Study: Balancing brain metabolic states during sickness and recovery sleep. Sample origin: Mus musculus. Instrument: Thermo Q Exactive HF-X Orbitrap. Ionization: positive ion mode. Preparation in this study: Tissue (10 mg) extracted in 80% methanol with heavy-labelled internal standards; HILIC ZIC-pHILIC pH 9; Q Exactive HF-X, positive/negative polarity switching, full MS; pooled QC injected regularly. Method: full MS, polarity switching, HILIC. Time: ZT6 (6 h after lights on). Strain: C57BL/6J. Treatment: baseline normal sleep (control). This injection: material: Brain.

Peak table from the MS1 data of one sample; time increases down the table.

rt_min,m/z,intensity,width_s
15.88,780.7370,1.6e5,6
15.88,726.8010,1.5e5,16
15.88,611.8190,1.2e5,6
15.90,326.8731,2.6e6,24
15.90,578.8459,5.0e5,23
15.90,476.8270,3.7e5,21
15.90,326.8989,3.5e5,26
15.90,128.9649,3.2e5,6
15.90,304.8912,2.3e5,24
15.90,728.7739,2.0e5,18
15.90,737.7919,1.7e5,15
15.90,779.7827,1.7e5,17
15.90,746.8103,1.6e5,20
15.90,648.7909,1.6e5,6
15.90,721.7819,1.3e5,5
15.90,633.8004,1.3e5,16
15.90,580.8184,1.3e5,5
15.90,802.7192,1.2e5,5
15.92,432.8373,1.2e6,21
15.92,560.8093,6.4e5,21
15.92,684.8099,6.0e5,21
15.92,666.7735,5.2e5,20
15.92,538.8274,5.2e5,21
15.92,538.8015,4.8e5,19
15.92,706.7917,4.3e5,19
15.92,622.8097,4.0e5,20
15.92,454.8452,4.0e5,23
15.92,600.8278,3.2e5,20
15.92,768.7922,3.2e5,18
15.92,662.8283,2.9e5,21
15.92,852.7747,2.7e5,19
15.92,750.7557,2.7e5,19
15.92,461.8365,2.4e5,15
15.92,673.8194,2.0e5,19
15.92,810.7834,1.9e5,12
15.92,585.8368,1.9e5,18
15.92,450.8471,1.8e5,19
15.92,618.8098,1.7e5,15
15.92,642.8189,1.6e5,10
15.92,569.8275,1.6e5,6
15.94,596.8281,2.3e5,16
15.94,605.8461,2.3e5,17
15.94,512.8458,1.7e5,6
15.94,695.8013,1.6e5,5
15.94,543.8458,1.6e5,15
15.94,794.7196,1.6e5,17
15.94,715.8105,1.4e5,6
15.94,239.0888,1.3e5,11
15.94,629.8009,1.3e5,11
15.96,124.0869,1.2e6,39
15.96,261.9615,9.7e5,28
15.96,239.9796,2.6e5,36
15.96,166.9750,1.8e5,12
15.96,576.8186,1.8e5,14
15.96,554.8368,1.6e5,16
15.96,671.7918,1.5e5,14
15.96,773.8108,1.4e5,4
15.98,128.9652,8.7e5,6
15.98,663.8469,4.1e5,14
15.98,492.8236,2.6e5,16
15.98,649.8100,2.3e5,14
15.98,381.8776,1.9e5,16
15.98,640.7918,1.9e5,10
15.98,731.8191,1.8e5,14
15.98,534.8277,1.8e5,15
15.98,848.7741,1.5e5,8
15.98,607.8191,1.5e5,16
16.00,212.9357,1.1e6,11
16.00,632.8469,7.5e5,15
16.00,508.8463,5.8e5,15
16.00,676.8105,4.9e5,12
16.00,358.8923,3.9e5,15
16.00,738.8112,3.4e5,11
16.00,579.8648,3.1e5,10
16.00,853.7930,2.4e5,8
16.00,680.8100,2.2e5,14
16.00,261.1208,2.2e5,24
16.00,804.7569,2.2e5,10
16.00,769.8112,2.1e5,10
16.00,578.7912,2.0e5,12
16.00,696.8191,2.0e5,11
16.00,256.0587,1.9e5,13
16.00,837.7834,1.9e5,14
16.00,653.8096,1.9e5,18
16.00,665.8197,1.8e5,10
16.00,789.8195,1.5e5,10
16.00,360.8780,1.5e5,14
16.00,382.8785,1.2e5,6
16.00,492.8364,1.2e5,12
16.02,296.9179,2.3e6,12
16.02,105.0423,2.2e6,15
16.02,106.9715,1.8e6,12
16.02,380.9000,1.2e6,14
16.02,526.8828,1.2e6,15
16.02,402.8820,8.4e5,15
16.02,252.9281,8.1e5,11
16.02,530.8282,6.9e5,12
16.02,548.8646,6.9e5,14
16.02,654.8288,6.1e5,14
16.02,464.8824,5.1e5,15
16.02,212.0328,4.2e5,14
16.02,442.9005,3.5e5,14
16.02,581.8375,3.4e5,8
16.02,698.7671,3.2e5,12
16.02,700.8195,3.2e5,16
16.02,727.8200,3.0e5,8
16.02,784.8017,2.5e5,16
16.02,811.8017,2.3e5,8
16.02,879.7751,2.3e5,10
16.02,519.8371,2.2e5,9
16.02,906.7754,2.2e5,12
16.02,525.8091,2.1e5,11
16.02,216.0665,2.0e5,23
16.02,826.7931,1.9e5,15
16.02,868.7837,1.9e5,14
16.02,806.7833,1.8e5,12
16.02,523.8369,1.8e5,17
16.02,104.0082,1.8e5,7
16.02,890.7657,1.6e5,12
16.02,821.7739,1.6e5,17
16.02,775.7833,1.6e5,11
16.02,702.7918,1.6e5,16
16.02,713.7826,1.6e5,10
16.02,844.7747,1.5e5,8
16.02,455.8638,1.5e5,7
16.02,910.7749,1.5e5,10
16.02,749.8012,1.5e5,6
16.02,236.0727,1.5e5,24
16.02,398.8847,1.5e5,16
16.02,926.7841,1.5e5,9
16.02,859.7652,1.5e5,8
16.02,644.7654,1.3e5,17
16.03,274.9358,2.7e6,11
16.03,486.8384,2.5e6,15
16.03,552.8101,2.3e6,14
16.03,318.8998,2.2e6,15
16.03,208.9385,1.7e6,12
16.03,424.8638,1.0e6,15
16.03,592.8026,9.2e5,15
16.03,658.7740,9.1e5,12
16.03,486.8642,7.9e5,14
16.03,636.7923,6.7e5,14
16.03,570.8466,6.6e5,14
16.03,614.8103,5.2e5,12
16.03,582.7912,4.3e5,20
16.03,466.8421,4.1e5,14
16.03,472.8275,4.0e5,16
16.03,590.8556,3.7e5,10
16.03,685.8288,3.7e5,10
16.03,499.8277,3.5e5,8
16.03,393.8637,3.5e5,12
16.03,601.8469,3.3e5,10
16.03,612.8375,3.3e5,9
16.03,658.8284,3.1e5,17
16.03,419.8452,3.1e5,16
16.03,643.8377,2.9e5,12
16.03,413.8600,2.9e5,12
16.03,638.8196,2.6e5,11
16.03,669.8195,2.5e5,17
16.03,545.8187,2.3e5,12
16.03,574.8462,2.3e5,17
16.03,764.7384,2.2e5,11
16.03,758.8200,2.1e5,11
16.03,627.8283,2.1e5,15
16.03,782.7750,2.0e5,11
16.03,747.8292,1.9e5,11
16.03,864.7837,1.8e5,10
16.03,497.8552,1.8e5,8
16.03,645.8105,1.8e5,7
16.03,550.8374,1.8e5,10
16.03,466.8548,1.7e5,12
16.03,707.8105,1.6e5,6
16.03,565.8278,1.6e5,8
16.03,660.8015,1.6e5,11
16.03,634.8193,1.6e5,9
16.03,724.7739,1.6e5,14
16.03,556.8097,1.5e5,11
16.03,413.8728,1.5e5,4
16.03,567.8003,1.5e5,11
16.03,921.7662,1.5e5,11
16.03,742.7563,1.5e5,10
16.03,354.8948,1.4e5,12
16.03,780.8023,1.3e5,8
16.03,68.7263,1.3e5,14
16.03,656.8012,1.3e5,8
16.05,358.9181,1.5e6,14
16.05,128.9417,9.1e5,8
16.05,716.8290,6.3e5,14
16.05,592.8282,5.0e5,15
16.05,800.8116,4.7e5,12
16.05,688.7555,4.6e5,18
16.05,610.8650,4.2e5,12
16.05,621.8557,4.2e5,14
16.05,674.8377,3.7e5,10
16.05,435.8548,3.7e5,12
16.05,742.8105,3.6e5,14
16.05,884.7938,3.5e5,12
16.05,647.8373,3.1e5,17
16.05,720.7743,3.1e5,12
16.05,157.0835,2.9e5,15
